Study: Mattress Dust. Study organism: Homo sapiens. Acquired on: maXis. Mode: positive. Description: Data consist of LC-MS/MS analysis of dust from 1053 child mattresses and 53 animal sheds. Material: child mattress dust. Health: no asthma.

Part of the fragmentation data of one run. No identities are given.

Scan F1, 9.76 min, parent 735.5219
strong (>30%): 735.522
weak (<5%): 133.086

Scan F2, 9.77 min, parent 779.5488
strong (>30%): 779.547
weak (<5%): 184.072

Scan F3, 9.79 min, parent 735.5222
strong (>30%): 735.522
weak (<5%): 735.382 735.157

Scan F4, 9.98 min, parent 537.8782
strong (>30%): 133.085 177.112 479.350 497.286 144.079 166.092 480.350

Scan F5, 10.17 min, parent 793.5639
strong (>30%): 793.564

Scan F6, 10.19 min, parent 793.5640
strong (>30%): 793.563
weak (<5%): 411.212 184.072

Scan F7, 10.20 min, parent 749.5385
strong (>30%): 749.538
weak (<5%): 177.112 184.074

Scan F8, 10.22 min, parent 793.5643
strong (>30%): 793.565
weak (<5%): 184.073

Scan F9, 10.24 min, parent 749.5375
strong (>30%): 749.538
weak (<5%): 746.589

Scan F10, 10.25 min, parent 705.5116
strong (>30%): 705.512
weak (<5%): 184.077

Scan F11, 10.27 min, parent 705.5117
strong (>30%): 705.510
weak (<5%): 184.074 685.537

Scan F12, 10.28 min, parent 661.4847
strong (>30%): 661.485
medium (5-30%): 661.354

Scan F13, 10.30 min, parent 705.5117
strong (>30%): 705.512
weak (<5%): 184.072

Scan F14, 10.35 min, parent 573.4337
strong (>30%): 573.434

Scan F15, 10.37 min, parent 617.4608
strong (>30%): 617.461

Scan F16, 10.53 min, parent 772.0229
strong (>30%): 133.086 166.089 144.078 184.075 232.131 210.120 177.114

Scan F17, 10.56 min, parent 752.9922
strong (>30%): 752.989
medium (5-30%): 166.088 133.090 188.102 144.078 377.209

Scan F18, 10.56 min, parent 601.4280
strong (>30%): 601.428

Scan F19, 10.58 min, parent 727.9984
strong (>30%): 133.086 166.091 177.114 144.078 377.222 188.101
medium (5-30%): 210.119 221.143 421.242 333.190 378.214

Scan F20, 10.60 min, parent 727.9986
strong (>30%): 144.077 133.085 177.112 166.088 221.137 513.378 232.127 463.251

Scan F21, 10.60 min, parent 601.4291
strong (>30%): 601.430
medium (5-30%): 280.265 599.447 326.270

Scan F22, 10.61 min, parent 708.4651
strong (>30%): 708.461
medium (5-30%): 144.081 177.114
weak (<5%): 188.101 166.090 133.086 102.069 333.189

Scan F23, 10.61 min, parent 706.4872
strong (>30%): 133.087 177.113 210.116 166.093 184.073 377.214 333.187 421.239 419.219 188.105 144.080 375.202

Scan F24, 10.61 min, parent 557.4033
strong (>30%): 557.402

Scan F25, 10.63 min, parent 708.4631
strong (>30%): 708.463
weak (<5%): 166.091 188.102 133.087 377.213 333.186 177.114 144.079

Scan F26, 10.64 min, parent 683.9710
strong (>30%): 133.088 177.113 188.101 144.076 166.090 377.215 333.191 680.435 155.100

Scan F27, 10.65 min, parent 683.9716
strong (>30%): 133.086 166.090 144.077 177.111 680.450 188.102 377.214 221.140 421.241 333.191 111.119
medium (5-30%): 146.095 232.129 254.143 210.117

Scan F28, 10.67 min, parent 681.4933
strong (>30%): 679.438
medium (5-30%): 133.085 177.111 505.350 144.077 188.105 491.337 221.139 423.196 175.095 657.374 492.332 377.213 421.241
weak (<5%): 613.338 166.091 333.188

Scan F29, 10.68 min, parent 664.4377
strong (>30%): 664.437
medium (5-30%): 144.076 177.110
weak (<5%): 133.086 166.090 377.219 188.103 333.190 421.240 221.136 463.249 471.331 661.472

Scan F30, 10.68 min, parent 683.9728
strong (>30%): 144.078 133.085 177.111 166.093 681.449 221.138 377.215 188.105

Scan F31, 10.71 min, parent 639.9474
strong (>30%): 177.113 144.078 133.086 188.103 221.142 166.092 377.213
medium (5-30%): 378.220 333.191 471.320 499.277 421.238 265.164 419.235

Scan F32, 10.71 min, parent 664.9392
strong (>30%): 664.940
medium (5-30%): 144.077
weak (<5%): 133.086 177.115 657.367 221.141

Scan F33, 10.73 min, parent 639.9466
strong (>30%): 133.087 166.091 144.076 177.113 188.104 333.188 377.214
medium (5-30%): 210.116 421.242 289.157 232.133 221.138 471.321 331.170

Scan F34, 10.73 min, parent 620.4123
strong (>30%): 620.411
weak (<5%): 166.089 617.444 618.632 144.076 133.087 331.171 177.113 614.343 457.324 188.105

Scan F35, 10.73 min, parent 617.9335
strong (>30%): 615.444 177.113 133.087 144.077 166.091 188.105
medium (5-30%): 613.337 421.240 333.188 221.138 377.216 232.131 419.219

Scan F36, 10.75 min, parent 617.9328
strong (>30%): 133.086 177.113 377.213 615.444 144.078 166.088
medium (5-30%): 221.140 199.098 124.080 210.115 421.244 188.103 333.187 455.337 463.246 117.092

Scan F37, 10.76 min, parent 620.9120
strong (>30%): 620.911
medium (5-30%): 133.089
weak (<5%): 333.189 144.077 377.214 569.312 188.105

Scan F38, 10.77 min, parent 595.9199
strong (>30%): 133.087 177.112 166.090 188.101 377.217 144.077 221.139 210.116 421.243 569.316 465.263
medium (5-30%): 333.189 378.216

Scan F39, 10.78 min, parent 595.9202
strong (>30%): 144.078 133.085 166.089 177.113 188.104 377.215 221.139 155.098
medium (5-30%): 421.242 102.070 134.086 333.186 178.113 117.091 210.117 419.225 309.192

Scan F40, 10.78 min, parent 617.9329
strong (>30%): 177.110 133.086 144.077 166.091 377.211 188.105 615.443 221.138
